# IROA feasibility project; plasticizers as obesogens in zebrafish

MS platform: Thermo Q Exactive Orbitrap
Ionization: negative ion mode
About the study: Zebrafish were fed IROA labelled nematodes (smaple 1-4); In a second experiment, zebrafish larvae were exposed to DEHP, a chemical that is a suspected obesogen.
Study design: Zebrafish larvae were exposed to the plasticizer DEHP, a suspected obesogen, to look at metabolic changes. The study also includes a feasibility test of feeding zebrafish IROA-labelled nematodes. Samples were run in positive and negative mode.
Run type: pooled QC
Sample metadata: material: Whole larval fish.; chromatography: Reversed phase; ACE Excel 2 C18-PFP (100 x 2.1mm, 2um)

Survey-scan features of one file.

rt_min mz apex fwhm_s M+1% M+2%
0.68 660.527 2.0e5 2 - -
0.68 514.657 1.9e5 2 - -
0.68 448.667 1.9e5 2 - -
0.68 840.350 1.8e5 2 - -
0.68 834.404 1.8e5 2 - -
0.68 664.506 1.7e5 1 - -
0.68 574.614 1.6e5 2 - -
0.68 816.381 1.5e5 1 - -
0.68 514.612 1.5e5 2 - -
0.68 806.392 1.5e5 2 - -
0.68 818.432 1.4e5 2 - -
0.68 656.513 1.4e5 1 - -
0.68 822.423 1.3e5 2 - -
0.68 726.430 1.1e5 1 - -
0.68 850.374 1.1e5 2 - -
0.68 142.915 1.1e5 1 - -
0.68 524.599 1.0e5 1 - -
0.68 390.710 9.6e4 2 - -
0.68 566.626 9.3e4 2 - -
0.68 615.574 8.4e4 1 - -
0.68 580.559 5.4e5 2 - -
0.68 520.604 5.0e5 2 - -
0.68 516.610 5.0e5 2 - -
0.68 528.633 4.4e5 2 - -
0.68 274.792 4.4e5 2 - -
0.68 404.687 4.3e5 2 - -
0.68 472.675 4.3e5 2 - -
0.68 584.594 4.2e5 2 - -
0.68 828.372 4.2e5 2 - -
0.68 636.520 3.9e5 2 29 46
0.68 812.393 3.8e5 2 - -
0.68 536.579 3.5e5 2 - -
0.68 510.662 3.3e5 3 - -
0.68 398.694 3.2e5 2 - -
0.68 456.655 3.1e5 2 - -
0.68 830.364 3.0e5 2 - -
0.68 582.555 2.9e5 2 - -
0.68 814.394 2.4e5 1 - -
0.68 572.570 2.4e5 2 - -
0.68 692.479 2.3e5 2 49 -
0.68 464.641 2.2e5 2 - -
0.68 646.549 2.1e5 2 - -
0.68 332.751 2.0e5 2 - -
0.68 662.525 2.0e5 2 - -
0.68 588.542 1.8e5 1 - -
0.68 632.525 1.8e5 1 - -
0.68 546.608 1.7e5 2 - -
0.68 506.623 1.7e5 2 - -
0.68 498.637 1.6e5 2 - -
0.68 720.479 1.6e5 2 - -
0.68 627.531 1.5e5 2 58 -
0.68 796.414 1.5e5 2 - -
0.68 665.499 1.5e5 1 - -
0.68 657.512 1.4e5 1 - -
0.68 582.602 1.3e5 2 - -
0.68 372.731 1.3e5 2 - -
0.68 611.557 1.3e5 1 - -
0.68 680.500 1.2e5 2 - -
0.68 752.437 1.1e5 2 - -
0.68 422.657 1.1e5 1 - -
0.68 552.553 1.0e5 1 - -
0.68 615.525 9.8e4 1 - -
0.68 584.554 9.8e4 1 - -
0.68 610.558 8.5e4 1 - -
0.68 623.559 8.4e4 1 - -
0.68 631.547 7.9e4 1 - -
0.68 828.451 6.4e4 3 - -
0.68 476.622 5.3e5 2 - -
0.68 412.719 5.2e5 3 - -
0.68 474.625 5.1e5 2 - -
0.68 360.704 5.0e5 2 - -
0.68 826.372 4.5e5 2 - -
0.68 596.530 4.3e5 2 - -
0.68 418.664 4.1e5 2 - -
0.68 416.665 4.0e5 2 - -
0.68 484.652 4.0e5 2 - -
0.68 534.580 4.0e5 2 - -
0.68 478.617 3.3e5 2 - -
0.68 824.365 3.2e5 2 - -
0.68 842.335 3.2e5 2 - -
0.68 634.520 2.9e5 2 57 -
0.68 290.766 2.8e5 2 - -
0.68 230.811 2.8e5 2 - -
0.68 844.336 2.8e5 1 - -
0.68 532.581 2.7e5 2 - -
0.68 356.709 2.7e5 2 - -
0.68 652.494 2.6e5 1 - -
0.68 710.448 2.6e5 1 - -
0.68 414.714 2.4e5 2 - -
0.68 522.597 2.4e5 2 - -
0.68 542.611 2.4e5 2 - -
0.68 440.678 2.4e5 2 - -
0.68 678.500 2.3e5 2 - -
0.68 846.341 2.3e5 2 - -
0.68 420.661 2.1e5 2 - -
0.68 650.500 2.1e5 1 - -
0.68 654.490 2.1e5 1 - -
0.68 852.378 2.1e5 2 - -
0.68 244.787 2.0e5 2 - -
0.68 676.502 1.8e5 2 - -
0.68 712.444 1.8e5 2 - -
0.68 414.670 1.7e5 2 - -
0.68 673.481 1.7e5 1 - -
0.68 472.627 1.6e5 2 - -
0.68 696.475 1.6e5 1 - -
0.68 480.614 1.6e5 2 - -
0.68 598.531 1.6e5 2 - -
0.68 538.575 1.6e5 1 - -
0.68 822.367 1.6e5 1 - -
0.68 643.506 1.5e5 1 - -
0.68 494.594 1.4e5 2 - -
0.68 671.488 1.4e5 1 - -
0.68 734.462 1.3e5 1 - -
0.68 566.581 1.3e5 2 - -
0.68 860.314 1.2e5 2 - -
0.68 685.488 1.2e5 1 - -
0.68 550.554 1.1e5 3 - -
0.68 434.637 1.1e5 1 - -
0.68 597.555 1.0e5 1 - -
0.68 668.466 9.5e4 1 - -
0.68 530.587 9.2e4 1 - -
0.69 602.568 4.8e5 2 16 79
0.69 590.544 4.7e5 2 - -
0.69 170.855 4.2e5 2 - -
0.69 486.652 3.8e5 2 - -
0.69 466.684 3.7e5 2 - -
0.69 156.878 3.5e5 2 - -
0.69 530.634 3.4e5 2 - -
0.69 242.790 3.4e5 2 - -
0.69 618.544 3.3e5 2 - -
0.69 608.509 3.2e5 2 - -
0.69 408.725 3.1e5 2 - -
0.69 600.573 3.1e5 2 - -
0.69 304.742 3.0e5 2 - -
0.69 428.691 3.0e5 2 - -
0.69 610.509 2.9e5 2 - -
0.69 488.649 2.9e5 2 - -
0.69 544.608 2.9e5 2 - -
0.69 240.793 2.7e5 2 - -
0.69 362.701 2.3e5 2 - -
0.69 492.597 2.1e5 1 - -
0.69 838.389 2.0e5 1 - -
0.69 708.455 1.8e5 2 - -
0.69 606.513 1.8e5 2 - -
0.69 612.508 1.6e5 2 - -
0.69 490.599 1.5e5 2 - -
0.69 649.519 1.4e5 1 - -
0.69 348.724 1.4e5 2 - -
0.69 868.353 1.4e5 1 - -
0.69 474.669 1.4e5 2 - -
0.69 524.639 1.4e5 2 - -
0.69 736.458 1.4e5 2 - -
0.69 616.537 1.4e5 1 - -
0.69 702.510 1.3e5 2 - -
0.69 374.680 1.3e5 1 - -
0.69 182.834 1.3e5 3 - -
0.69 114.894 9.9e4 2 - -
0.69 846.425 9.3e4 2 - -
0.69 598.573 8.3e4 2 - -
0.69 608.554 7.2e4 1 - -
0.69 548.604 7.0e4 2 - -
0.69 368.736 3.6e5 2 - -
0.69 426.695 2.9e5 3 - -
0.69 366.740 2.1e5 2 - -
0.69 628.576 2.0e5 3 - -
0.69 554.639 1.9e5 3 - -
0.69 606.560 1.7e5 2 - -
0.69 704.506 1.5e5 2 - -
0.69 424.697 1.4e5 2 - -
0.69 430.689 1.4e5 2 - -
0.69 184.831 1.3e5 2 - -
0.69 316.722 1.2e5 1 - -
0.69 688.529 1.2e5 2 - -
0.69 718.482 1.2e5 2 - -
0.69 622.540 1.2e5 2 - -
0.69 870.347 1.1e5 2 - -
0.69 534.668 1.1e5 3 - -
0.69 318.720 9.7e4 1 - -
0.69 556.634 8.5e4 2 - -
0.69 416.712 8.2e4 1 - -
0.69 277.836 6.9e4 3 - -
0.69 310.777 5.5e5 2 - -
0.69 172.022 5.4e5 1 - -
0.69 308.781 4.0e5 2 - -
0.69 238.842 3.7e5 3 - -
0.69 298.798 3.7e5 3 - -
0.69 612.595 3.5e5 1 - -
0.69 312.774 2.8e5 2 - -
0.69 494.683 2.7e5 2 - -
0.69 496.682 2.7e5 2 - -
0.69 370.733 2.6e5 2 - -
0.69 610.601 2.3e5 3 - -
0.69 252.820 2.0e5 1 - -
0.69 614.593 1.8e5 1 - -
0.69 482.704 1.6e5 3 - -
0.69 376.767 1.5e5 2 - -
0.69 434.727 1.5e5 2 - -
0.69 142.012 1.4e5 1 - -
0.69 482.656 1.4e5 2 - -
0.69 626.575 1.4e5 2 - -
0.69 492.685 1.3e5 2 - -
0.69 490.643 9.4e4 2 - -
0.69 670.552 9.4e4 1 - -
0.69 582.642 9.3e4 1 - -
0.69 314.772 9.2e4 1 - -
0.69 844.431 8.5e4 2 - -
0.69 656.578 7.7e4 1 - -
0.70 191.995 5.2e5 1 - -
0.70 478.707 5.1e5 3 - -
0.70 360.795 4.3e5 3 - -
0.70 420.751 4.0e5 3 - -
0.70 306.829 3.7e5 1 - -
0.70 480.705 3.7e5 3 - -
0.70 364.788 3.2e5 3 - -
0.70 316.947 3.0e5 1 - -
0.70 422.748 2.9e5 3 - -
0.70 161.994 2.8e5 2 - -
0.70 430.778 2.5e5 1 - -
0.70 320.806 2.5e5 1 - -
0.70 538.665 2.4e5 3 - -
0.70 476.711 2.4e5 3 - -
0.70 418.753 2.2e5 3 - -
0.70 378.765 2.2e5 1 - -
0.70 546.694 2.1e5 1 - -
0.70 436.724 2.1e5 2 - -
0.70 548.692 1.9e5 1 - -
0.70 604.655 1.9e5 1 - -
0.70 552.640 1.8e5 3 - -
0.70 438.722 1.8e5 1 - -
0.70 622.625 1.8e5 1 - -
0.70 638.602 1.6e5 1 - -
0.70 620.626 1.4e5 1 - -
0.70 562.668 1.4e5 1 - -
0.70 250.822 1.3e5 2 - -
0.70 636.605 1.3e5 1 - -
0.70 199.033 1.3e5 1 - -
0.70 498.677 1.3e5 2 - -
0.70 564.668 1.3e5 1 - -
0.70 664.608 1.1e5 1 - -
0.70 322.804 9.9e4 1 - -
0.70 492.731 9.3e4 1 - -
0.70 630.657 9.2e4 1 - -
0.70 728.514 8.5e4 2 - -
0.70 608.650 8.3e4 1 - -
0.70 120.928 5.3e5 2 - -
0.70 354.848 4.5e5 1 - -
0.70 246.874 4.5e5 1 - -
0.70 356.846 4.4e5 1 - -
0.70 128.959 4.3e5 1 - -
0.70 312.863 4.2e5 1 - -
0.70 306.918 4.0e5 1 - -
0.70 240.928 3.8e5 1 - -
0.70 372.820 3.1e5 1 - -
0.70 488.735 3.0e5 1 - -
0.70 314.862 3.0e5 1 - -
0.70 414.803 2.9e5 1 - -
0.70 370.824 2.8e5 1 - -
0.70 428.780 2.4e5 1 - -
0.70 364.879 2.3e5 1 - -
0.70 254.905 2.0e5 1 - -
0.70 318.809 1.9e5 2 - -
0.70 490.735 1.8e5 1 - -
0.70 486.739 1.8e5 1 - -
0.70 504.709 1.7e5 1 - -
0.70 176.889 1.7e5 2 - -
0.70 498.767 1.6e5 1 - -
0.70 300.883 1.6e5 1 - -
0.70 380.850 1.6e5 1 - -
0.70 358.843 1.5e5 1 - -
0.70 148.904 1.4e5 1 - -
0.70 470.765 1.4e5 1 - -
0.70 432.774 1.3e5 1 - -
0.70 556.725 1.3e5 1 - -
0.70 424.745 1.3e5 3 - -
0.70 446.754 1.3e5 1 - -
0.70 380.762 1.3e5 2 - -
0.70 474.760 1.2e5 1 - -
0.70 530.720 1.2e5 1 - -
0.70 422.836 1.2e5 1 - -
0.70 438.811 1.2e5 1 - -
0.70 424.833 1.2e5 1 - -
0.70 482.791 1.2e5 1 - -
0.70 632.654 1.1e5 1 - -
0.70 680.587 1.1e5 1 - -
0.70 156.975 1.0e5 1 - -
0.70 416.801 1.0e5 1 - -
0.70 544.698 1.0e5 1 - -
0.70 502.715 9.9e4 1 - -
0.70 506.709 9.6e4 1 - -
0.70 448.749 9.1e4 1 - -
0.70 374.818 8.5e4 1 - -
0.70 156.028 5.4e5 1 - -
0.70 146.906 1.3e5 1 - -
0.70 236.065 1.2e5 1 - -
0.70 163.991 9.4e4 2 - -
0.71 168.078 5.5e5 1 - -
0.71 149.046 5.3e5 1 - -
0.71 88.040 4.9e5 1 - -
0.71 87.008 4.1e5 4 - -
0.71 207.051 2.1e5 1 - -
0.71 85.029 1.4e5 1 - -
0.71 176.010 4.1e5 2 - -
0.71 334.125 3.4e5 1 - -
0.71 74.024 2.9e5 1 - -
0.71 348.141 2.1e5 1 - -
0.71 178.006 1.6e5 2 - -
0.71 155.059 1.2e5 1 - -
0.71 388.712 3.6e5 1 - -
0.71 214.019 3.5e5 2 - -
0.71 382.722 3.4e5 1 - -
0.71 138.875 3.2e5 3 - -
0.71 136.877 3.2e5 2 - -
0.71 406.683 1.4e5 3 - -
0.71 390.709 1.4e5 1 - -
0.71 211.002 1.1e5 2 - -
0.71 141.019 7.1e4 2 - -
0.72 357.839 5.2e5 1 - -
0.72 355.842 3.4e5 1 - -
0.72 162.839 3.2e5 2 - -
0.72 415.798 3.1e5 1 - -
0.72 160.842 3.1e5 2 - -
0.72 119.947 3.0e5 1 - -
0.72 452.824 2.9e5 1 - -
0.72 494.811 2.7e5 1 - -
0.72 434.856 2.4e5 1 - -
0.72 510.786 2.4e5 1 - -
0.72 286.843 2.3e5 2 - -
0.72 373.811 2.3e5 1 - -
0.72 284.845 2.3e5 2 - -
0.72 438.849 2.2e5 1 - -
0.72 512.780 2.0e5 1 - -
0.72 454.824 2.0e5 1 - -
0.72 450.829 1.9e5 1 - -
0.72 189.004 1.8e5 2 - -
0.72 375.809 1.7e5 1 - -
0.72 496.807 1.7e5 1 - -
0.72 433.767 1.6e5 1 - -
0.72 473.757 1.5e5 1 - -
0.72 269.979 1.4e5 1 - -
0.72 302.816 1.3e5 1 - -
0.72 491.726 1.3e5 1 - -
0.72 190.038 1.2e5 1 - -
0.72 271.977 1.2e5 1 - -
0.72 140.872 1.1e5 2 - -
0.72 332.947 9.5e4 1 - -
0.72 492.814 8.6e4 1 - -
0.72 475.753 8.4e4 1 - -
0.72 241.921 5.3e5 1 - -
0.72 299.880 4.5e5 1 - -
0.72 297.883 4.2e5 1 - -
0.72 436.851 3.7e5 1 - -
0.72 378.893 3.6e5 1 - -
0.72 148.944 3.6e5 5 - -
0.72 322.931 3.1e5 1 - -
0.72 336.909 3.1e5 1 - -
0.72 276.952 2.8e5 1 - -
0.72 334.911 2.7e5 1 - -
0.72 376.895 2.5e5 1 - -
0.72 431.773 2.3e5 1 - -
0.72 359.834 2.2e5 1 - -
0.72 301.876 2.1e5 1 - -
0.72 278.950 2.1e5 1 - -
0.72 315.855 1.9e5 1 - -
0.72 264.973 1.9e5 1 - -
0.72 350.017 1.8e5 1 - -
0.72 371.814 1.8e5 1 - -
0.72 230.039 1.6e5 1 - -
0.72 380.889 1.6e5 1 - -
0.72 417.795 1.6e5 1 - -
0.72 394.866 1.5e5 1 - -
0.72 313.857 1.5e5 1 - -
0.72 346.924 1.5e5 1 - -
0.72 255.898 1.4e5 1 - -
0.72 348.922 1.3e5 1 - -
0.72 392.870 1.3e5 1 - -
0.72 413.799 1.3e5 1 - -
0.72 264.860 1.2e5 1 - -
0.72 157.014 1.2e5 2 - -
0.72 206.903 1.2e5 1 - -
0.72 568.742 1.1e5 1 - -
0.72 340.960 9.2e4 2 - -
0.72 243.918 8.4e4 1 - -
0.72 218.994 2.5e5 1 - -
0.72 173.104 2.3e5 2 - -
0.72 79.956 1.9e5 2 - -
0.72 292.059 1.9e5 1 - -
0.72 189.988 1.6e5 2 - -
0.72 235.985 1.5e5 1 - -
0.72 328.964 1.4e5 1 - -
0.72 338.963 1.4e5 1 - -
0.73 197.022 4.8e5 3 - -
0.73 197.939 3.6e5 2 - -
0.73 271.004 2.9e5 2 - -
0.73 176.033 2.7e5 2 - -
0.73 204.905 1.9e5 2 - -
0.73 115.004 1.7e5 1 - -
0.73 283.001 1.7e5 2 - -
0.73 239.041 1.1e5 2 - -
0.73 154.918 1.0e5 2 - -
0.73 369.120 3.3e5 1 - -
